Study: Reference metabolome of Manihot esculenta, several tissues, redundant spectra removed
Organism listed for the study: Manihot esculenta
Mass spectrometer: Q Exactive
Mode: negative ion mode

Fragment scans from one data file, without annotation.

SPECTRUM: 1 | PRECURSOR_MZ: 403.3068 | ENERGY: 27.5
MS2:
59.0138:39.1
61.9883:100.0
164.9066:16.8
224.9560:16.6

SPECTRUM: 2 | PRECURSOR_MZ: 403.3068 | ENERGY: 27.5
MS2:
59.0139:100.0
61.9884:3.9

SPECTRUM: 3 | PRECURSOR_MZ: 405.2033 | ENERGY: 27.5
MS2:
61.9883:100.0

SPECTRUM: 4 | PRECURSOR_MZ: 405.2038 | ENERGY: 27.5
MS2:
61.9884:100.0

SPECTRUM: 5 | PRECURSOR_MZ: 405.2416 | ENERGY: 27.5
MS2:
56.2224:14.5
59.0138:85.5
61.9884:100.0
96.3040:27.0
101.8030:15.4
152.2925:19.7
180.5631:22.3
369.8617:18.4

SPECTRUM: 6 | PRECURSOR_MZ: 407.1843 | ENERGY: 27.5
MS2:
50.9584:33.2
55.0367:32.0
56.0266:31.7
59.0138:100.0
61.9882:57.4
89.0244:42.6
96.9602:36.5
113.9053:37.6
230.0044:41.0
240.9172:41.7
291.7457:46.7
407.1794:65.9

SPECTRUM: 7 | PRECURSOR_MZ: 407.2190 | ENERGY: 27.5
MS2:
59.0139:2.4
61.9883:100.0
89.0244:2.3

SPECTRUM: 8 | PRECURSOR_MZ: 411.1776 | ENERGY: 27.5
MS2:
72.0090:15.2
147.0451:49.5
164.0716:100.0

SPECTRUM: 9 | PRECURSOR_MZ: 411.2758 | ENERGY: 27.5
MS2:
59.0139:100.0

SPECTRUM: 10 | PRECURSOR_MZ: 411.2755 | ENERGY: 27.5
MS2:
59.0139:100.0

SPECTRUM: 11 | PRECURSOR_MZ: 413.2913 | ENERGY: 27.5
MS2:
59.0139:100.0

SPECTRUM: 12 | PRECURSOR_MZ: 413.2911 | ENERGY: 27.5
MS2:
59.0139:100.0

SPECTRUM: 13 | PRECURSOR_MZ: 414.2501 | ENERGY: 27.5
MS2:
59.0139:94.6
60.0172:16.4
61.0181:16.3
61.9883:100.0

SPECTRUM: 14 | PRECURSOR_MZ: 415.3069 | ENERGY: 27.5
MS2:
59.0139:100.0

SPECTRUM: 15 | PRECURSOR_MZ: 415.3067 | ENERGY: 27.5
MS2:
59.0139:100.0

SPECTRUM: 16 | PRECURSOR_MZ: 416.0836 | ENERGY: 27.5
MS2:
61.9883:100.0

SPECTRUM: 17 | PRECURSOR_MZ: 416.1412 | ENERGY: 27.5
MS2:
61.9884:100.0

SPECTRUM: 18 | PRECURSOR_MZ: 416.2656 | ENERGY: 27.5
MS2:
59.0139:28.1
60.0172:4.9
61.0181:5.5
61.9884:100.0

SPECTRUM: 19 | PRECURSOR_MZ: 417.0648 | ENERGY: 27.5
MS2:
59.0139:3.0
73.0294:2.3
99.9258:8.4
116.9285:100.0
117.0193:2.6
284.1044:2.8

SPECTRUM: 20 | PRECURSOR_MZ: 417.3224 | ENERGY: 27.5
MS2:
59.0138:100.0

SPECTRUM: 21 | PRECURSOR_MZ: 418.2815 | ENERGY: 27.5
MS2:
59.0139:51.7
60.0173:9.9
61.0182:11.0
61.9884:100.0

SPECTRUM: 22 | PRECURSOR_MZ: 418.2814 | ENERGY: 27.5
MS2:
59.0139:18.6
60.0172:3.9
61.0182:3.0
61.9884:100.0

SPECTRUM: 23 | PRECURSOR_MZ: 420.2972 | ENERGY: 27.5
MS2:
59.0139:28.5
60.0173:5.2
61.0181:6.7
61.9884:100.0

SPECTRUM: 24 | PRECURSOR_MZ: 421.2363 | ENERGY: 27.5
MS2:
163.1128:100.0
164.1162:2.7
339.2330:48.0
340.2367:3.2

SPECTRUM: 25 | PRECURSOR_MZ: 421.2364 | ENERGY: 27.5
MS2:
61.9883:100.0
96.9593:55.3
173.9537:52.2
348.2897:56.6

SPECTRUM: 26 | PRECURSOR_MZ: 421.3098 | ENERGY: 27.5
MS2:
56.3177:71.9
69.2030:71.1
106.5866:94.8
233.8511:90.2
235.3634:78.9
384.7802:100.0

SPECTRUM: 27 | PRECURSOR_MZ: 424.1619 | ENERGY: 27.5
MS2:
61.9883:100.0

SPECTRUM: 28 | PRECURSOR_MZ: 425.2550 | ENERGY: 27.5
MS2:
59.0139:100.0
96.9600:5.4

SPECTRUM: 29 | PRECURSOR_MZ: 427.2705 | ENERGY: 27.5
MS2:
59.0139:100.0
116.9284:3.7
293.2117:4.9
367.1629:2.0

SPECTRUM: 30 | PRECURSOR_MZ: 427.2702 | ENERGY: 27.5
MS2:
59.0139:100.0
61.9882:3.3
71.0137:3.2
116.9283:2.4
293.2129:11.3
311.2227:11.9

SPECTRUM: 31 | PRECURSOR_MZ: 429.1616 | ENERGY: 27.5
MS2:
75.0087:100.0
353.1455:3.4

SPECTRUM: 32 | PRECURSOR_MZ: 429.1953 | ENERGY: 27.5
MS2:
73.0294:2.1
99.9258:4.3
100.9336:6.5
115.9208:100.0
116.9284:5.8
172.9546:2.3
429.1957:5.2

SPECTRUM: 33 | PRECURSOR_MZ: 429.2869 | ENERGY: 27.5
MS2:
75.0087:100.0

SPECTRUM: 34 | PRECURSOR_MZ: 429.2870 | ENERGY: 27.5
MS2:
75.0087:100.0

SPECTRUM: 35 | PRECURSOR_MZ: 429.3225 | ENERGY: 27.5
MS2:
59.0139:100.0

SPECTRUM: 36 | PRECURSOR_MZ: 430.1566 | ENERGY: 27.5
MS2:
61.9883:100.0

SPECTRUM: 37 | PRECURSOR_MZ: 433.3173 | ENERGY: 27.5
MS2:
75.0087:100.0

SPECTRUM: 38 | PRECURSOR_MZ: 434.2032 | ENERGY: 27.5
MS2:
61.9883:100.0

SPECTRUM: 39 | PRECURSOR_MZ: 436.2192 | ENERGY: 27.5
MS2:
61.9884:100.0

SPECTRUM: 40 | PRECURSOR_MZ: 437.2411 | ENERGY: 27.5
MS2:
61.9884:100.0

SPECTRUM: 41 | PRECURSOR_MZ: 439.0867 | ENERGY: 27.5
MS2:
78.9591:52.4
96.9600:29.2
96.9696:100.0

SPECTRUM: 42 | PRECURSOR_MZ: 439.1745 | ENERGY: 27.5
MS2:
59.0138:12.9
61.9883:10.6
71.0138:2.9
78.9589:8.5
82.9539:3.7
84.9511:44.3
85.0294:3.3
89.0245:3.7
96.9600:100.0
96.9691:13.7
143.1191:2.0
149.0237:2.3
150.0323:3.9
165.0185:2.3
165.0557:3.3
177.0196:2.7
195.0659:7.0
259.1560:2.4
439.1737:49.1

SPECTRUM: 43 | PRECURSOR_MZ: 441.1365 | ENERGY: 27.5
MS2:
61.9884:100.0

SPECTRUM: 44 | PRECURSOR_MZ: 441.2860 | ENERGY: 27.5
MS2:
59.0139:100.0

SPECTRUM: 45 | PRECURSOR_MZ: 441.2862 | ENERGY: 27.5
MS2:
59.0139:100.0

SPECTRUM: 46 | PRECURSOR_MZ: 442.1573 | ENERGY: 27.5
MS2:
61.9884:100.0

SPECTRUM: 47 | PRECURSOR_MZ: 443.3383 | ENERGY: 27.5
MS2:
59.0138:100.0
281.2507:2.8

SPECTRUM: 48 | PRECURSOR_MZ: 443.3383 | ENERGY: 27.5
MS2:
59.0140:100.0

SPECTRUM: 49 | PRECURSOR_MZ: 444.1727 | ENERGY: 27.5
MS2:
61.9884:100.0

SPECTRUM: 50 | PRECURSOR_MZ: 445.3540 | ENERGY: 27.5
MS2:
59.0139:100.0
283.2635:6.4

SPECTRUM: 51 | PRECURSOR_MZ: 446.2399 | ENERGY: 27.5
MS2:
61.9883:100.0
